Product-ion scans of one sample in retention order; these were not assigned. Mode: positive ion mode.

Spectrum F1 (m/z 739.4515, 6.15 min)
115.009 4
198.956 81
216.968 11
475.242 11
497.225 11
565.505 5
644.013 10
736.528 13
737.530 4
739.450 100

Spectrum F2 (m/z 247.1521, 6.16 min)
70.032 5
107.033 9
120.054 14
124.061 100
125.064 6
148.065 25
153.042 4
154.051 8
165.094 10

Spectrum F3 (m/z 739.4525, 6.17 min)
198.956 90
216.970 13
475.238 12
497.222 10
603.539 9
644.010 12
735.522 22
736.528 55
737.532 18
739.451 100

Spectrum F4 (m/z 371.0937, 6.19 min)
73.014 25
266.984 47
267.987 15
268.967 35
284.996 100
285.997 31
286.998 15
299.049 43
300.051 18
355.060 15

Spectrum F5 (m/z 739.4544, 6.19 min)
198.955 70
216.968 14
475.231 6
497.234 5
644.012 8
645.015 6
735.525 13
736.524 68
737.531 20
739.451 100

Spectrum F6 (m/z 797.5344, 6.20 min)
194.984 100
195.990 3
198.958 10
272.964 4
551.508 4
603.535 11
604.542 8
739.451 40
740.454 12
797.533 18

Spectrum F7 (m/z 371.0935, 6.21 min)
73.013 15
266.985 41
267.985 16
268.967 31
281.038 17
283.020 17
284.996 100
285.999 28
286.995 15
299.050 46

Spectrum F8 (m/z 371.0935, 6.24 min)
73.013 25
266.986 49
268.967 22
281.036 19
284.997 100
285.997 35
286.994 15
299.051 40
303.011 14
355.060 12

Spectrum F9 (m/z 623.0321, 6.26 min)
331.945 12
393.964 24
413.970 14
415.966 13
455.984 18
475.990 22
477.986 40
540.004 100
558.015 31
623.032 89

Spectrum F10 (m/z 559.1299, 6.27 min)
285.005 9
559.129 100

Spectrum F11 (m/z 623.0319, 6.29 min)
331.944 12
393.964 24
413.969 13
415.966 13
455.983 21
475.989 22
477.985 37
540.004 100
558.015 31
623.031 74

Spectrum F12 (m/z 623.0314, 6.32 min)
393.963 21
413.972 16
415.966 13
455.983 20
475.990 22
477.986 39
540.004 100
541.004 10
558.015 32
623.031 95

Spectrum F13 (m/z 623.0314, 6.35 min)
331.945 10
393.964 26
413.972 14
415.967 15
455.982 18
475.989 20
477.985 38
540.004 100
558.016 32
623.031 87

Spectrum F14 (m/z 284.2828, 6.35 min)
88.046 7
102.063 12
107.058 2
116.080 3
130.097 3
144.121 2
172.148 3
186.168 2
284.282 100

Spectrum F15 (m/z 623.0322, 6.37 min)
331.944 13
393.964 23
413.972 15
415.966 15
455.984 21
475.991 22
477.986 37
540.004 100
558.016 29
623.032 96

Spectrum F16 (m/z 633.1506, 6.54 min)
223.047 2
224.047 1
299.050 1
301.048 2
355.062 2
356.064 3
357.057 4
358.063 2
373.089 1
633.150 100

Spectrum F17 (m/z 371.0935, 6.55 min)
73.014 20
266.987 37
268.964 20
281.038 9
284.997 100
285.999 20
286.993 17
299.050 36
300.047 10
301.047 7

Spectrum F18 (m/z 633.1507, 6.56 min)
223.047 3
225.030 2
284.998 2
299.050 3
301.048 3
355.059 2
356.062 2
357.059 5
361.018 2
633.150 100

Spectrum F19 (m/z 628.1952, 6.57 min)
223.047 49
225.027 25
281.039 14
284.998 39
299.050 47
355.061 100
356.063 39
357.060 19
359.019 24
371.092 17

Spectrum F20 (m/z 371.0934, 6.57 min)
73.013 29
91.026 13
149.021 14
266.987 47
268.964 32
283.020 17
284.996 100
285.999 34
286.994 16
299.052 39

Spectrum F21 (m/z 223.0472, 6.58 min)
151.000 5
169.014 9
189.004 9
190.983 58
194.978 6
207.014 67
208.015 10
208.995 100
209.996 8
214.969 9

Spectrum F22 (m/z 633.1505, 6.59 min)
223.048 3
225.028 3
286.996 2
299.050 2
300.051 2
301.048 3
355.060 3
356.062 2
357.059 7
633.150 100

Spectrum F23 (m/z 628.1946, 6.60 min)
223.047 51
225.027 27
281.039 13
284.998 39
299.051 48
355.062 100
356.061 40
357.060 20
359.020 26
371.092 20

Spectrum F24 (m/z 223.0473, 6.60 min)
73.014 6
91.026 5
155.952 6
169.014 7
190.982 51
207.014 58
208.016 11
208.994 100
209.994 11
210.990 12

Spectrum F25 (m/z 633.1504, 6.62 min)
223.046 3
225.041 3
284.999 3
286.995 4
299.051 4
301.048 4
355.063 3
356.063 3
357.060 8
633.150 100

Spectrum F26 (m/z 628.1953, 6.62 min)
223.048 61
224.048 16
225.027 39
284.998 42
299.051 56
355.062 100
356.061 48
357.060 17
359.017 26
371.092 17

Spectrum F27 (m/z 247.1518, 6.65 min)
70.032 4
83.031 5
107.032 9
120.054 11
124.061 100
125.062 9
148.065 24
154.051 8
165.092 13
189.091 5

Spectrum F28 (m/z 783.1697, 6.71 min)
109.073 3
184.054 23
194.985 11
429.082 3
523.472 22
524.473 9
537.482 5
593.548 3
781.178 4
783.169 100

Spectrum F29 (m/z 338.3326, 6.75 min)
83.054 93
95.056 62
97.072 100
100.047 64
107.058 60
111.052 63
121.075 82
135.092 88
149.109 85
338.331 87

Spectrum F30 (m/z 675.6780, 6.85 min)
97.072 13
123.090 8
135.091 12
299.249 15
303.293 10
321.303 20
338.333 100
339.335 29
535.470 72
536.474 34

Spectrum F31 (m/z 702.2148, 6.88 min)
194.984 29
223.047 46
284.999 31
299.051 55
355.062 100
356.061 42
357.060 20
359.020 48
371.094 22
429.084 19

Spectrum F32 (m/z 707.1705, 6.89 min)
194.983 2
223.047 3
284.998 2
299.052 3
355.061 4
356.062 4
357.059 5
361.019 3
537.486 3
707.170 100

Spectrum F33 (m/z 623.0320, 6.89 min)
331.944 9
393.964 20
413.972 12
415.966 13
455.983 19
475.991 21
477.986 33
540.004 93
558.014 29
623.032 100

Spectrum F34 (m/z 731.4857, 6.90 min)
111.091 3
194.984 100
195.988 3
196.989 3
537.482 16
538.487 5
560.473 2
561.488 2
729.462 3
731.487 15

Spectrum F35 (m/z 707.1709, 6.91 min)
223.048 3
284.997 2
299.051 3
301.048 2
355.061 4
356.062 4
357.059 6
359.020 2
361.019 3
707.170 100

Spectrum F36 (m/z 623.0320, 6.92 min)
331.944 11
393.963 23
413.971 14
415.966 12
455.983 17
475.989 21
477.986 38
540.003 100
558.015 32
623.031 97

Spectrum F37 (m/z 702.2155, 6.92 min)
223.047 40
225.027 19
284.997 33
299.050 51
355.061 100
356.062 37
357.059 21
359.020 45
371.093 21
429.083 22

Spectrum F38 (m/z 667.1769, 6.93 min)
149.020 22
225.026 37
239.080 25
284.997 20
341.010 31
355.061 22
359.020 100
360.021 27
523.470 83
524.473 43

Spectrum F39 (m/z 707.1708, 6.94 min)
223.048 4
299.050 3
301.048 3
355.062 4
356.061 4
357.060 6
359.020 2
361.017 3
537.485 2
707.170 100

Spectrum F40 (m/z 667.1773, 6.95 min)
149.022 13
239.080 14
355.064 12
359.018 47
360.021 19
429.079 10
495.262 12
496.267 13
523.469 100
524.474 43

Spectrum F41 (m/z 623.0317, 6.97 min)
331.944 10
393.964 24
413.972 14
415.967 15
455.983 20
475.989 22
477.986 35
540.004 100
558.014 31
623.032 83

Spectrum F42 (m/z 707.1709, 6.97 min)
123.092 4
194.984 24
299.245 4
355.061 5
357.057 6
495.265 6
510.457 5
537.484 33
538.489 8
707.169 100

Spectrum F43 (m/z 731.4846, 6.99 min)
194.984 100
195.989 4
475.239 2
537.486 14
538.487 8
559.469 6
560.472 3
686.443 2
687.440 7
731.480 14

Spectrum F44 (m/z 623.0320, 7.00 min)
331.944 11
393.963 23
413.971 14
415.967 14
455.982 18
475.989 21
477.986 39
540.004 100
558.015 32
623.031 97

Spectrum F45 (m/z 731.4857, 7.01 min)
184.054 3
194.985 100
195.986 4
475.240 3
537.486 19
538.497 5
559.468 5
686.439 3
687.443 7
731.483 14

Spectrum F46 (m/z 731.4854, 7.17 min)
176.972 4
194.984 100
195.987 4
537.484 16
538.492 7
559.465 4
686.445 5
687.440 14
688.449 4
731.486 15

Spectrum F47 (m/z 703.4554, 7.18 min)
194.984 100
299.048 4
355.060 4
495.266 4
509.453 19
510.460 7
537.491 6
551.326 6
663.453 4
703.452 11

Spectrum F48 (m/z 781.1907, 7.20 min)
223.046 4
299.050 7
301.048 4
355.059 9
356.062 6
357.061 9
359.020 4
361.017 4
373.092 4
781.190 100

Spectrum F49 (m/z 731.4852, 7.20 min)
176.972 4
194.984 100
195.989 3
537.487 19
538.492 6
559.466 4
686.434 4
687.441 17
688.447 3
731.484 13

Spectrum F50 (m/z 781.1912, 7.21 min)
223.047 5
299.050 8
300.051 4
301.047 4
355.062 10
356.061 8
357.060 12
359.019 4
361.018 4
781.190 100

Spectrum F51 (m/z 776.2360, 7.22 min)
223.048 28
284.998 26
299.050 50
300.052 15
355.061 100
356.062 35
357.060 23
359.020 39
371.094 35
429.083 22

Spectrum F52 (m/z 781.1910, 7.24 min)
223.047 4
284.999 4
299.051 7
301.049 4
355.062 11
356.063 10
357.059 11
359.020 5
361.018 5
781.190 100

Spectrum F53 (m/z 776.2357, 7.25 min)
223.047 32
284.997 25
299.050 50
355.061 100
356.062 36
357.060 22
359.020 40
360.020 15
371.093 28
429.083 24

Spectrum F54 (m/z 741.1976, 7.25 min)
149.022 28
167.034 31
225.027 20
239.080 23
281.039 23
299.051 100
300.051 28
359.020 49
415.029 23
739.451 19

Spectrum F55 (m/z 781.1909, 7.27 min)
223.047 6
284.999 5
299.052 8
301.047 5
355.062 14
356.062 11
357.059 13
359.021 6
361.018 6
781.190 100

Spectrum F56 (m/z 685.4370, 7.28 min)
510.458 1
685.436 100

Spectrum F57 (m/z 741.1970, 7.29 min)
149.022 25
167.034 28
225.027 20
239.079 30
281.038 25
299.050 100
300.050 27
359.019 47
415.029 28
739.452 21

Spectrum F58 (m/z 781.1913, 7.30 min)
223.047 7
284.998 6
299.051 8
301.049 7
355.062 13
356.061 9
357.060 16
359.021 5
361.017 5
781.191 100

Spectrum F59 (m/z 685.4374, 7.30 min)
685.359 1
685.437 100

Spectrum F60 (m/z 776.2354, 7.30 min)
223.048 35
284.998 26
299.050 46
300.051 14
355.061 100
356.063 35
357.059 22
359.021 40
371.094 25
429.082 21

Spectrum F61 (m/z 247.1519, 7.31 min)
83.028 7
107.031 10
120.055 3
124.061 100
125.065 7
148.063 26
165.092 11
189.091 3
206.121 2

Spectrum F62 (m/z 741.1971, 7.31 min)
149.021 25
194.984 48
198.957 67
239.080 18
299.051 55
300.051 24
359.018 34
415.034 18
685.442 36
739.453 100

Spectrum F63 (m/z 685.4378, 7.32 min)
510.457 1
685.437 100

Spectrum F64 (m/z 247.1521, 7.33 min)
83.028 2
107.033 7
120.055 6
124.061 100
125.065 7
148.064 22
149.068 2
154.051 3
165.092 13

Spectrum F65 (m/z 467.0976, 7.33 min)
230.231 5
465.231 9
467.099 100

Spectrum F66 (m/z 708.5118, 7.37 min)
495.262 97
496.270 31
537.486 85
538.490 24
551.325 82
552.327 26
607.393 100
608.395 42
663.456 55
664.462 37

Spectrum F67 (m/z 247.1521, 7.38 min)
83.030 5
107.034 6
120.054 3
124.061 100
125.063 5
148.064 27
154.051 3
165.093 10
189.094 5

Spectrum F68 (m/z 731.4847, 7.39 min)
176.971 4
194.984 100
195.988 4
537.489 13
538.486 5
559.468 4
686.445 7
687.443 28
688.443 4
731.485 14

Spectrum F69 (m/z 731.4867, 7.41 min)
194.984 100
195.989 5
537.483 17
538.491 7
559.468 5
686.434 10
687.444 31
688.439 7
729.458 3
731.483 14

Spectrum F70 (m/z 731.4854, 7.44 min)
194.984 100
195.989 3
196.988 2
537.487 13
538.485 7
559.470 4
686.448 7
687.444 24
688.443 6
731.484 11

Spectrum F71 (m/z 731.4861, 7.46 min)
194.984 100
195.990 3
535.462 3
537.486 12
538.489 6
539.496 3
559.471 5
686.440 4
687.447 11
731.484 13

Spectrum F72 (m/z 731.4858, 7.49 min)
176.975 3
194.984 100
195.989 3
537.487 15
538.493 4
687.435 5
731.485 14

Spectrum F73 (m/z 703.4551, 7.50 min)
163.985 7
194.984 100
195.988 5
223.046 5
355.064 4
509.455 15
510.457 4
531.435 4
537.492 4
703.456 34

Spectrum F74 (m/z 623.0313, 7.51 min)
331.945 12
393.965 23
413.971 17
415.967 14
455.982 20
475.988 24
477.986 39
540.004 100
558.014 33
623.032 92

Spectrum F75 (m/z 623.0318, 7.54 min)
331.945 13
393.964 23
413.970 15
415.966 15
455.983 19
475.989 21
477.987 40
540.004 100
558.015 31
623.032 90

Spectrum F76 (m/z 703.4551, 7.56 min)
97.072 4
163.986 4
194.984 100
195.985 6
509.453 29
510.459 7
535.468 5
537.486 5
700.422 6
703.457 69

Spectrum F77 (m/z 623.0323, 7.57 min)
331.944 15
393.963 22
413.972 17
415.967 12
455.982 18
475.989 21
477.985 39
540.005 100
558.015 33
623.032 90

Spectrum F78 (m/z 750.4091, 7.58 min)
194.984 3
198.955 10
693.346 2
709.382 100
710.387 49
711.383 61
712.384 22
713.397 4
747.499 2

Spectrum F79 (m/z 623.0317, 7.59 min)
331.943 12
393.964 24
413.971 11
415.965 14
455.983 18
475.990 20
477.985 40
540.004 100
558.016 29
623.032 97

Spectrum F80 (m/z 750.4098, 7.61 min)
198.955 10
693.358 4
709.381 100
710.385 51
711.382 57
712.385 26
713.392 3

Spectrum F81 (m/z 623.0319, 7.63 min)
393.964 19
413.972 14
415.965 12
455.983 18
475.989 17
477.986 41
540.005 100
541.004 11
558.016 37
623.032 100

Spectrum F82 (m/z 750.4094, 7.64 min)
198.955 7
693.346 3
709.382 100
710.387 45
711.383 53
712.382 24
713.389 3

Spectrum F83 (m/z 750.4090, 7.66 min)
198.957 7
693.347 3
709.383 100
710.387 54
711.380 53
712.385 19
713.379 4
750.414 2

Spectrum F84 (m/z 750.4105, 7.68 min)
198.957 7
693.357 3
709.382 100
710.387 50
711.383 49
712.385 21
713.395 4

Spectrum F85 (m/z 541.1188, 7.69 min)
149.022 3
167.033 3
256.250 4
299.050 5
300.052 4
301.050 9
302.044 3
311.282 4
346.966 3
541.118 100

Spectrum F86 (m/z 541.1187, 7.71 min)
149.024 5
167.035 4
256.254 4
283.037 4
284.282 3
299.052 8
300.052 4
301.048 8
346.964 4
541.118 100

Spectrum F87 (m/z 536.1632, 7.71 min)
149.022 31
167.035 27
239.079 12
281.038 23
299.050 100
300.052 26
301.049 14
344.966 21
359.019 15
415.029 15

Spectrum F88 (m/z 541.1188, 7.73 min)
149.022 4
167.033 5
283.037 4
299.050 5
300.050 7
301.048 13
302.051 2
346.966 3
417.026 3
541.118 100

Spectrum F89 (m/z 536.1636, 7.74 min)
149.021 27
167.034 27
239.080 12
281.038 30
299.050 100
300.052 32
301.048 20
344.967 21
359.021 10
415.031 16

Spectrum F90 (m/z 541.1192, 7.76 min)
150.022 2
167.035 4
256.250 2
281.040 2
283.037 2
299.050 7
300.052 5
301.048 8
302.052 2
541.118 100

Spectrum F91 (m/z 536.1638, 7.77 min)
147.042 12
149.022 28
167.034 28
281.038 24
299.051 100
300.051 32
301.049 19
344.968 22
359.022 11
415.032 14

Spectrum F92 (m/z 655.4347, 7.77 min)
283.250 4
445.269 37
446.271 9
460.290 79
461.294 31
462.299 6
478.302 4
653.283 4
655.430 100

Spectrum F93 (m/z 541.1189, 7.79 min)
149.023 3
281.040 2
283.036 3
299.050 7
300.055 4
301.049 10
302.050 2
344.966 2
361.015 2
541.118 100

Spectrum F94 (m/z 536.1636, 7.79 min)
147.042 15
149.022 33
167.034 33
239.080 16
281.039 32
299.050 100
300.051 38
301.049 22
344.968 23
415.029 18

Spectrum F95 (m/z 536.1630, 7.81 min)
149.022 26
167.034 34
281.039 38
282.037 10
299.050 100
300.051 33
301.048 15
344.969 23
359.021 13
415.029 20

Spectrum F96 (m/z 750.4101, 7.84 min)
198.955 3
693.354 2
709.382 100
710.385 50
711.382 57
712.384 21
713.380 4

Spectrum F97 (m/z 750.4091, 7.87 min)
198.956 4
693.350 3
709.382 100
710.385 48
711.382 55
712.385 22
713.387 4

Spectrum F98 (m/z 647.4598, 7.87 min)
147.093 6
189.147 7
291.109 4
347.165 12
348.171 6
385.219 4
441.288 14
442.292 7
591.401 6
647.460 100

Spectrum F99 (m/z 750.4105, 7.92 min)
198.956 3
693.352 3
709.383 100
710.387 48
711.382 55
712.385 22
713.388 4

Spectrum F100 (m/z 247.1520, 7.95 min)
83.029 4
107.033 9
124.061 100
125.065 5
148.064 24
165.093 11

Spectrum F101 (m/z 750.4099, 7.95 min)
198.956 2
693.350 3
709.383 100
710.386 47
711.382 52
712.384 20
713.384 4

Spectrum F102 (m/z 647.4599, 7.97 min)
147.095 6
189.149 3
291.103 5
347.168 18
385.221 5
387.229 3
441.286 15
442.288 7
591.398 7
647.459 100

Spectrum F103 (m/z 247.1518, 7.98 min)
65.999 2
83.031 3
107.033 9
124.061 100
125.063 5
148.064 23
165.092 12

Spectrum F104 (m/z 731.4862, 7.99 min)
194.984 100
195.986 4
196.978 3
226.935 3
535.475 4
537.486 13
538.493 7
687.441 5
729.467 3
731.486 12

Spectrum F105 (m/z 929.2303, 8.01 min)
299.051 14
355.061 47
356.062 37
357.059 22
359.019 15
371.094 18
372.094 16
373.093 14
429.083 11
929.230 100

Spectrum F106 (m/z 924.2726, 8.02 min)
223.047 20
299.050 25
355.061 100
356.064 35
357.058 23
359.019 29
371.093 41
372.095 18
429.085 40
445.115 12

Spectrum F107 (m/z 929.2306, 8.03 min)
299.052 15
355.061 47
356.062 31
357.061 24
359.019 20
361.017 12
371.093 14
429.084 17
431.079 12
929.230 100

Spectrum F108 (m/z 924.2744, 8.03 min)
284.997 16
299.049 31
355.062 100
356.063 35
357.058 21
359.020 42
371.093 32
372.095 15
429.084 37
430.085 15

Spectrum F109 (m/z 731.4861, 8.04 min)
176.971 6
194.984 100
195.986 6
535.471 4
537.486 17
538.486 4
559.477 3
560.484 3
729.475 7
731.494 15

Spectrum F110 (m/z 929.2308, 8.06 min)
299.050 20
355.062 54
356.062 35
357.059 34
359.019 28
361.018 15
371.093 23
429.083 17
430.083 15
929.233 100

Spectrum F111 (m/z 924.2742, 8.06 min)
223.048 17
299.051 35
355.061 100
356.061 32
357.058 22
359.021 40
371.093 48
372.095 16
429.082 35
430.081 19

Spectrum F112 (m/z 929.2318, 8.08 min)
299.050 23
355.062 62
356.062 43
357.059 38
359.021 24
360.021 19
371.096 20
372.094 18
429.081 18
929.233 100

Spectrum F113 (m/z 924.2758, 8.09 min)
223.048 18
284.996 14
299.051 31
355.061 100
356.061 40
357.061 19
359.020 30
371.093 46
372.095 19
429.084 34

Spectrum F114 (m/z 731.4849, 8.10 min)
90.946 4
176.972 4
194.984 100
535.468 4
537.483 18
538.494 8
559.479 5
729.474 4
729.528 4
731.490 12

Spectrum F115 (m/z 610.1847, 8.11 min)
167.034 19
221.069 26
239.079 58
284.997 52
299.051 53
355.062 100
356.062 38
357.057 29
415.029 18
418.987 19

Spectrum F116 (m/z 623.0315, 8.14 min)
331.943 12
393.964 21
413.970 11
415.968 10
455.986 19
475.989 25
477.984 32
540.004 100
558.012 31
623.031 85

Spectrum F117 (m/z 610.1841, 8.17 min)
149.022 18
167.034 18
221.069 19
239.079 49
284.997 45
299.051 45
355.060 100
356.062 40
357.058 20
418.990 18

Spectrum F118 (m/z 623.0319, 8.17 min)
393.964 24
413.972 18
415.963 19
455.982 23
475.991 22
477.987 36
540.003 100
541.011 11
558.016 39
623.032 93

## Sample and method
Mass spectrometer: impact HD
This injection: run type: pooled QC
Project: Human Skin Microbiome Isolates
